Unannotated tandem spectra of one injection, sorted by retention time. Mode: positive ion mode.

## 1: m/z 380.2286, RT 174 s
# m/z,abundance
70.071,28.3
72.087,32.9
84.086,10.5
86.102,33.6
102.060,9.6
110.076,100.0
116.074,10.1
120.085,48.6
129.109,10.6
130.092,9.5
136.081,38.1
138.074,13.4
146.066,8.6
147.118,10.0
155.086,9.2
156.081,20.9
159.094,12.9
165.059,20.5
169.135,11.5
171.154,42.2
173.096,11.0
173.132,31.5
178.138,51.3
182.085,25.4
183.117,12.2
188.076,9.9
211.056,12.6
216.093,23.2
223.160,50.0
231.101,14.8
234.128,38.6
235.123,9.2
246.101,11.5
251.155,18.9
279.139,39.0
286.098,15.8

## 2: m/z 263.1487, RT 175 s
# m/z,abundance
70.071,6.2
72.087,5.8
103.059,12.1
110.076,5.3
116.075,24.8
120.085,100.0
121.088,6.8

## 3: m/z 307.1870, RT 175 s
# m/z,abundance
70.071,100.0
84.087,27.9
86.102,42.8
110.076,53.9
112.092,94.6
116.075,10.3
120.086,26.3
129.106,11.5
130.090,15.3
136.081,17.1
136.117,10.0
137.065,26.0
137.111,13.0
146.032,16.5
146.064,16.1
147.119,18.6
155.086,9.7
156.081,19.2
159.100,11.1
162.059,45.1
170.102,26.3
175.124,34.7
197.134,13.0
201.128,17.7
203.037,17.3
205.175,9.5
220.184,13.7
221.048,18.0
221.170,21.8
244.171,14.2
264.175,9.5
264.207,28.2
266.192,10.2
272.175,14.8
301.192,12.6
305.157,10.1

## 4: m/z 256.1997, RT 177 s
# m/z,abundance
84.086,3.1
94.070,4.7
96.086,4.7
108.086,5.7
110.076,5.0
120.085,4.8
122.100,3.4
124.117,3.5
192.181,3.5
220.173,55.0
221.175,7.1
238.184,100.0
239.188,9.9

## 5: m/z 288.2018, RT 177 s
# m/z,abundance
70.071,4.6
72.087,35.4
84.086,6.9
86.102,42.4
110.076,13.9
116.075,6.6
120.086,12.0
129.107,100.0
130.068,7.6
130.091,4.3
130.109,6.5
132.086,3.8
132.108,7.1
136.080,3.6
143.123,17.1
156.083,7.0
157.100,6.2
158.101,4.8
159.095,4.8
168.085,3.1
170.100,14.8
175.122,4.5
201.128,4.6
215.105,4.6
216.107,4.8
231.174,3.2
261.107,3.0
272.094,3.2

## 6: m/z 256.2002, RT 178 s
# m/z,abundance
70.072,3.1
84.086,3.1
94.071,4.0
96.086,5.4
108.085,5.2
110.076,3.7
110.101,3.5
120.086,3.9
122.101,3.1
124.116,3.9
192.177,3.4
198.154,3.5
220.174,64.0
221.176,8.3
238.184,100.0
239.187,11.9

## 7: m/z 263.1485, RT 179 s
# m/z,abundance
70.072,5.1
84.085,3.9
103.059,13.0
110.075,4.0
116.075,26.6
120.086,100.0
121.089,8.1
175.092,4.8

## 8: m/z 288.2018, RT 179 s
# m/z,abundance
70.070,3.3
72.087,34.5
84.087,5.1
86.101,25.2
110.076,16.6
120.085,5.9
129.107,100.0
130.070,3.1
130.090,5.1
130.112,4.8
132.106,6.1
143.123,13.8
147.119,3.1
156.081,5.0
157.102,7.8
168.087,5.3
170.102,14.3
201.127,3.8
206.121,3.7
215.103,4.3
216.105,3.5

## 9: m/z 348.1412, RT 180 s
# m/z,abundance
70.071,11.6
72.087,15.2
84.086,8.1
86.102,24.6
105.062,13.7
110.076,14.3
120.085,9.9
127.093,9.4
129.107,12.2
130.090,6.0
132.049,64.6
133.054,9.6
136.082,7.5
141.106,5.0
142.091,13.1
147.118,7.5
150.064,5.2
155.086,5.0
157.103,10.3
166.089,4.9
169.104,6.4
173.131,12.7
187.112,29.5
188.094,6.1
201.128,5.0
211.089,7.0
216.119,10.5
235.090,4.5
244.113,48.4
245.114,9.7
248.145,5.8
263.145,8.7
313.097,10.2
329.116,7.5
330.123,100.0
331.126,18.8

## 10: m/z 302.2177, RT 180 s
# m/z,abundance
70.071,13.4
72.087,64.3
84.050,5.1
84.087,17.2
86.101,72.1
87.106,6.1
98.102,5.5
107.055,6.5
110.076,40.7
116.075,5.9
120.086,12.6
129.106,14.1
130.068,5.9
130.091,11.9
132.107,16.3
136.081,16.7
143.123,100.0
144.107,21.2
146.067,5.1
147.117,12.8
156.082,27.5
157.138,20.0
161.132,6.4
165.024,4.9
171.083,4.9
171.117,11.9
188.076,8.5
189.134,4.9
195.094,36.5
196.101,8.2
207.096,5.2
224.090,4.8
231.177,6.0
244.169,6.1
285.126,14.7
286.133,5.4

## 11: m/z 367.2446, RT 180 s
# m/z,abundance
70.071,12.9
84.052,6.1
84.087,30.9
86.102,28.7
110.076,24.7
120.086,26.4
121.068,13.2
126.096,8.9
129.107,18.0
130.091,26.0
132.049,10.6
136.081,14.7
137.067,13.2
143.124,6.1
147.118,13.1
151.128,7.4
153.106,6.4
156.079,6.9
157.138,11.6
175.124,12.4
179.122,97.4
180.126,7.8
215.145,7.2
236.130,22.5
237.138,6.9
244.110,11.1
262.196,38.4
263.187,9.6
304.206,15.9
308.198,16.0
330.124,31.2
348.133,27.1
349.140,7.8
349.222,9.3
350.211,100.0
351.213,23.9

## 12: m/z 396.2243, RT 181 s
# m/z,abundance
70.071,8.2
74.064,4.7
84.086,6.2
86.101,41.9
101.077,12.1
110.076,13.5
120.086,37.3
121.088,6.5
129.106,10.4
130.091,9.7
136.081,26.9
142.127,12.8
143.125,9.1
147.116,9.4
156.082,6.7
165.058,7.4
169.101,4.8
169.138,6.2
175.122,5.8
182.085,16.3
183.153,7.8
187.148,100.0
188.152,10.3
201.130,4.3
209.096,4.4
215.142,9.7
229.158,8.3
233.164,4.1
283.129,4.1
295.171,4.3
316.168,8.4
317.149,4.1
334.179,28.5
335.183,5.2
352.190,76.6
353.190,9.6

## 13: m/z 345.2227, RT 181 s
# m/z,abundance
70.072,9.6
72.087,36.0
84.087,20.5
86.102,44.7
88.044,8.0
110.076,16.8
116.075,13.1
120.085,15.9
127.091,23.6
129.107,15.9
130.092,16.0
132.050,7.9
132.106,13.6
140.075,9.2
141.107,32.2
142.091,42.6
143.122,7.8
146.064,10.2
147.118,14.7
155.123,17.4
156.107,7.2
158.095,7.7
159.094,9.6
166.091,23.6
169.101,34.1
183.117,8.2
187.112,100.0
188.112,7.6
201.128,36.5
203.108,8.6
212.097,29.6
215.116,12.6
229.122,24.5
246.149,13.0
329.116,15.5
330.122,12.1

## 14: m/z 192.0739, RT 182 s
# m/z,abundance
91.059,4.6
110.077,5.9
118.069,8.9
128.054,56.5
129.056,5.6
132.049,11.3
146.065,100.0
147.067,9.6

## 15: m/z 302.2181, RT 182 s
# m/z,abundance
70.072,23.4
72.087,77.0
84.049,10.4
84.085,25.6
86.102,100.0
91.061,9.0
110.077,34.6
120.085,28.0
129.107,11.0
130.072,13.6
130.090,31.5
132.085,38.0
132.107,55.1
136.081,18.8
143.123,69.2
144.086,18.0
146.064,38.2
147.117,20.2
156.081,19.1
157.138,38.3
158.099,11.5
159.096,60.8
162.060,15.1
170.064,14.8
171.119,11.7
175.122,14.6
188.074,92.5
196.010,10.1
197.014,13.2
203.142,24.9
214.101,10.9
236.006,12.5
237.003,13.6
244.164,10.2
260.201,8.8
285.104,11.3

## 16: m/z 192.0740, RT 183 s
# m/z,abundance
118.069,5.6
128.054,45.6
129.054,4.3
132.049,13.9
146.065,100.0
147.067,8.0

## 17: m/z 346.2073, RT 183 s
# m/z,abundance
72.087,36.8
84.086,12.2
86.102,55.2
88.045,8.4
110.077,25.8
116.076,12.3
120.085,14.0
127.093,19.8
128.075,9.9
129.106,10.2
130.070,10.7
130.089,10.8
132.049,9.6
132.107,30.6
136.079,8.7
141.106,25.4
142.091,24.2
143.121,9.9
146.063,7.3
147.119,10.7
155.122,35.2
156.108,10.3
166.091,16.2
169.101,23.5
183.117,12.6
187.113,62.6
201.127,100.0
204.178,14.1
212.096,14.1
215.107,17.3
229.120,9.2
241.137,9.0
247.133,24.6
328.170,12.7
329.116,11.8
330.121,10.8

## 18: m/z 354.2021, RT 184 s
# m/z,abundance
70.070,6.1
84.086,14.2
86.101,21.6
98.029,3.3
110.075,16.4
115.054,4.5
120.086,100.0
121.089,12.6
128.074,3.5
129.107,21.7
130.091,14.5
136.080,28.0
138.096,9.3
140.037,8.5
143.050,4.1
146.065,12.2
147.117,27.1
148.119,8.6
156.081,4.0
158.096,3.5
162.060,8.9
167.074,4.2
183.118,4.1
184.076,7.0
185.060,5.2
191.122,11.0
193.102,5.8
201.129,8.4
202.086,11.5
217.100,8.9
230.081,17.7
260.203,7.8
262.119,3.7
262.145,3.9
308.200,15.6
309.199,3.5

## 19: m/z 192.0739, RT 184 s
# m/z,abundance
118.070,5.5
128.054,49.6
129.055,5.8
132.049,19.9
146.065,100.0
147.068,8.4

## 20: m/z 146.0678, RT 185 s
# m/z,abundance
91.060,17.7
95.054,3.3
101.044,3.9
105.050,7.1
117.062,9.4
118.069,6.8
119.054,3.4
128.054,100.0
129.051,32.1
130.048,5.1
146.065,38.3

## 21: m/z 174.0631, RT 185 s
# m/z,abundance
91.059,6.8
104.055,12.0
105.049,4.1
117.062,3.8
118.070,10.7
128.054,100.0
129.054,15.3
132.049,36.0
133.053,3.8
146.064,81.1
147.067,10.5

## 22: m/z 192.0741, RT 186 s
# m/z,abundance
118.070,5.6
128.054,49.5
129.055,5.2
132.049,19.0
146.065,100.0
147.068,8.5

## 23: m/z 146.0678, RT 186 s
# m/z,abundance
77.045,3.2
91.060,17.0
95.055,3.4
101.043,3.5
105.050,7.6
117.062,8.9
118.069,6.0
128.054,100.0
129.051,30.5
130.048,5.0
146.065,37.2

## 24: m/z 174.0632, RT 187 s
# m/z,abundance
91.059,6.4
104.054,8.8
105.050,3.3
117.062,3.9
118.069,10.6
128.054,100.0
129.054,15.5
132.049,38.2
146.065,80.2
147.067,12.4

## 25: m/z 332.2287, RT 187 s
# m/z,abundance
70.071,9.7
72.086,61.4
74.066,44.6
86.102,52.1
110.076,16.0
120.085,15.5
123.049,25.8
127.092,12.2
128.112,49.8
129.108,9.6
130.092,9.4
132.107,70.8
136.080,14.7
137.084,7.8
138.095,18.6
146.065,17.9
147.048,8.2
147.117,7.3
149.064,7.7
155.121,11.7
161.066,10.5
169.138,17.2
173.133,87.1
174.136,9.5
175.082,18.5
181.139,7.6
185.170,11.2
187.148,40.6
197.133,12.4
201.128,28.6
215.142,28.8
220.011,7.4
233.153,100.0
234.155,12.3
243.140,7.3
261.136,16.9

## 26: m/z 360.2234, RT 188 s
# m/z,abundance
70.071,13.2
72.087,56.4
84.050,30.3
84.086,5.8
86.102,57.3
102.060,61.6
110.076,12.7
116.075,11.0
120.086,12.9
129.071,5.1
130.090,6.7
132.107,67.2
133.109,4.8
136.079,10.1
143.123,11.3
147.117,6.0
156.107,8.1
157.102,6.5
159.097,6.5
170.067,5.3
183.116,10.7
185.171,8.7
197.133,77.1
198.134,8.1
201.128,100.0
202.129,7.7
215.143,6.4
225.128,8.9
229.122,30.2
243.138,96.9
244.141,6.1
244.170,4.9
247.115,20.0
248.120,4.6
261.149,10.3
263.143,5.5

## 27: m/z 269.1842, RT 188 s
# m/z,abundance
81.076,22.3
93.075,55.9
95.090,53.3
105.075,42.8
107.090,61.5
109.071,19.3
109.107,38.0
110.075,26.3
119.090,38.0
120.085,19.8
121.105,29.4
131.091,26.8
133.106,100.0
135.085,49.2
135.121,19.4
137.065,28.1
145.106,22.1
146.065,19.1
147.120,42.7
149.100,25.4
149.138,30.5
151.115,29.3
157.106,22.1
159.120,26.3
161.103,20.7
161.139,25.8
163.116,20.5
163.154,30.4
173.139,45.2
175.117,35.2
179.111,54.9
187.152,34.7
191.146,30.8
193.127,35.5
205.164,22.8
233.159,24.6

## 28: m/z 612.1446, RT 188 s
# m/z,abundance
70.071,10.4
86.102,15.3
110.076,16.6
120.086,13.9
136.080,27.9
146.065,25.2
156.082,11.8
169.138,10.1
174.059,8.9
187.112,8.5
192.067,13.5
197.133,8.5
201.127,17.9
211.148,8.7
213.127,9.4
215.142,19.3
222.091,8.2
229.126,11.8
229.162,15.4
230.017,16.3
235.116,8.1
248.027,33.3
263.144,12.7
265.122,7.7
266.037,91.7
267.042,10.2
284.047,16.4
293.116,16.3
328.229,14.6
339.234,10.8
355.168,9.5
383.158,9.6
418.131,8.3
421.073,100.0
422.076,25.7
439.084,40.9

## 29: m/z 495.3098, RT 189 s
# m/z,abundance
84.086,6.1
98.102,5.0
100.081,14.0
112.117,23.6
113.075,3.5
129.143,14.4
155.122,32.9
156.125,3.3
169.137,5.4
171.153,6.4
212.180,4.0
213.094,7.4
225.095,24.3
226.098,3.8
229.206,10.1
253.090,11.9
271.100,10.0
324.163,7.4
350.178,16.8
351.180,4.2
367.205,3.5
368.189,6.4
369.187,5.3
407.235,3.1
421.215,35.5
422.218,11.4
423.228,3.1
438.243,5.3
452.257,31.3
453.261,10.2
466.272,100.0
467.275,34.5
468.278,4.2
478.273,42.7
479.275,14.0

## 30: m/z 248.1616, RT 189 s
# m/z,abundance
84.086,14.2
91.059,9.6
103.059,5.4
104.066,4.6
107.054,9.9
112.117,24.1
113.075,12.2
119.054,7.9
120.061,9.5
129.144,3.9
131.054,10.8
154.082,3.1
155.122,58.1
156.127,5.4
163.043,3.1
178.082,3.8
179.089,6.7
181.070,3.5
182.077,6.8
197.064,3.0
197.100,4.4
197.132,3.6
207.085,5.6
210.072,15.2
211.078,4.6
212.179,3.4
225.095,100.0
226.097,14.5
229.205,5.4

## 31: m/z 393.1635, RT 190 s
# m/z,abundance
70.071,17.9
72.087,12.3
84.087,4.9
86.101,34.0
102.059,4.4
110.076,9.3
116.076,4.8
120.086,22.9
129.108,4.4
136.081,20.4
156.106,4.9
165.059,7.7
166.065,7.7
166.089,6.3
182.084,9.6
183.117,12.7
183.154,5.8
185.169,22.7
201.127,13.8
204.092,6.8
213.164,6.2
216.092,100.0
217.094,10.7
230.108,14.1
237.128,5.8
240.092,42.6
241.094,7.5
246.101,16.5
258.104,4.4
268.088,5.4
272.117,6.8
279.138,47.6
280.138,10.4
295.169,4.7
300.113,68.7
301.116,9.9

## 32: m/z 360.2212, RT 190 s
# m/z,abundance
70.071,53.6
72.087,38.5
84.049,14.4
84.086,20.0
86.102,74.2
102.060,17.4
110.076,27.5
116.076,27.3
120.087,39.4
123.050,9.8
129.107,20.6
130.073,11.0
130.091,20.3
132.106,29.7
136.082,22.2
143.123,9.4
144.107,12.0
146.065,18.6
147.120,18.0
150.064,15.4
171.081,10.0
171.117,9.8
175.123,11.3
185.169,24.0
189.106,10.1
197.134,21.2
201.125,29.1
215.144,11.7
216.129,16.4
217.135,13.0
229.124,13.6
243.139,39.4
244.169,16.4
247.115,100.0
263.143,24.1
264.163,24.6

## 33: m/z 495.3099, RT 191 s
# m/z,abundance
84.086,6.8
98.101,5.1
100.081,14.0
112.117,23.6
113.076,4.0
129.143,15.1
155.122,35.0
156.125,3.0
169.138,5.7
171.153,6.6
212.180,4.1
213.095,7.2
225.095,26.7
226.098,4.8
229.206,9.1
253.090,11.6
271.099,9.5
324.163,8.4
350.178,17.1
351.181,4.8
367.204,3.5
368.189,6.6
369.188,4.3
407.236,3.3
421.215,37.4
422.218,11.1
423.227,3.6
438.241,5.9
452.257,30.9
453.261,10.2
466.272,100.0
467.276,34.9
468.278,5.2
478.273,44.9
479.275,14.6

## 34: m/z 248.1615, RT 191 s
# m/z,abundance
84.086,11.0
91.059,7.8
103.059,5.4
104.066,5.2
107.054,9.3
112.117,19.2
113.076,10.9
119.054,5.7
120.061,9.2
129.143,4.8
131.054,9.3
155.122,57.9
156.126,4.8
163.043,3.1
179.089,7.5
182.077,7.6
197.100,5.0
197.132,3.3
207.084,6.4
210.071,13.5
211.077,5.8
225.095,100.0
226.098,14.8
229.206,4.4

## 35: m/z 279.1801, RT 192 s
# m/z,abundance
86.102,43.4
87.105,5.1
103.058,10.2
110.076,3.9
120.085,100.0
121.089,7.9
123.049,3.3
130.071,4.3
137.066,3.1
159.097,3.3
166.091,8.3
167.111,6.6

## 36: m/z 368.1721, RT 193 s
# m/z,abundance
70.071,4.4
72.087,5.8
74.067,4.6
84.088,3.2
86.102,11.0
95.064,3.2
110.076,31.9
119.053,3.3
120.086,22.4
123.050,3.6
128.112,9.7
129.107,6.1
130.070,26.1
132.086,30.7
136.080,23.9
142.069,6.2
144.086,30.1
145.088,4.0
146.064,3.7
147.117,3.4
156.081,13.6
159.096,100.0
160.099,11.4
162.060,19.0
166.091,21.0
167.094,3.3
170.066,13.9
171.066,3.0
173.133,14.6
183.119,3.3
201.128,5.7
249.128,4.3
267.136,10.4
324.231,13.5
351.138,7.0

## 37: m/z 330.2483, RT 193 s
# m/z,abundance
70.071,12.5
72.087,84.0
73.090,9.1
84.051,6.9
84.086,16.7
86.102,48.3
110.075,21.2
116.075,6.5
120.085,17.7
129.107,13.2
130.071,7.9
130.090,9.7
132.106,15.1
133.108,7.0
136.080,18.1
143.122,6.4
147.117,13.1
150.096,5.5
158.096,6.8
159.097,5.8
169.102,5.8
169.138,11.7
171.153,100.0
172.156,8.5
173.132,32.9
175.121,7.1
181.108,6.5
185.170,10.5
197.132,5.6
199.148,16.5
201.128,9.2
215.143,14.3
225.095,6.0
229.159,6.9
231.175,26.8
268.127,7.6

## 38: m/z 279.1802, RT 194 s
# m/z,abundance
69.076,7.6
86.102,100.0
87.105,3.6
103.059,5.3
110.076,3.9
120.086,53.8
121.089,4.7
166.091,11.9
167.109,3.6
191.075,7.6

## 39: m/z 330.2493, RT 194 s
# m/z,abundance
72.087,84.2
73.091,4.4
84.086,7.7
86.102,24.1
110.077,15.2
120.086,8.6
128.110,4.8
129.107,3.2
130.092,3.0
132.106,12.6
136.079,5.9
147.117,3.7
159.097,3.2
162.058,3.3
169.139,3.0
171.154,100.0
172.156,8.7
173.135,17.8
185.169,7.8
199.148,8.9
201.126,3.3
225.096,4.0
231.175,25.6
268.100,3.9

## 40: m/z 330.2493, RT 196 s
# m/z,abundance
70.072,3.5
72.087,100.0
73.091,6.3
84.086,7.3
86.101,24.5
107.054,6.4
110.076,14.8
120.086,13.3
129.108,3.3
130.092,4.4
132.107,9.2
136.080,5.7
155.126,4.1
171.154,87.4
172.157,9.0
173.132,10.8
185.169,6.2
199.148,11.4
201.128,3.9
206.122,3.3
225.096,10.4
231.174,20.1
240.107,4.5
248.158,3.9
268.097,3.1

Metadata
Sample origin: Mus musculus
MS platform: impact
Study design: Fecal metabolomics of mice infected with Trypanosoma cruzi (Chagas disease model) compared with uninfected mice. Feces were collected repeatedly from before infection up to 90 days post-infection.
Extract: 50% methanol
Time: day 49 post-infection
Method: LC-MS C18 positive ESI, maXis Impact
Infection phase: post
Health: healthy
Material: feces
Treatment: uninfected control
Latitude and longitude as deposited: 32.84 N, 117.26 W
Tags: Chagas, fecal, Trypanosoma cruzi
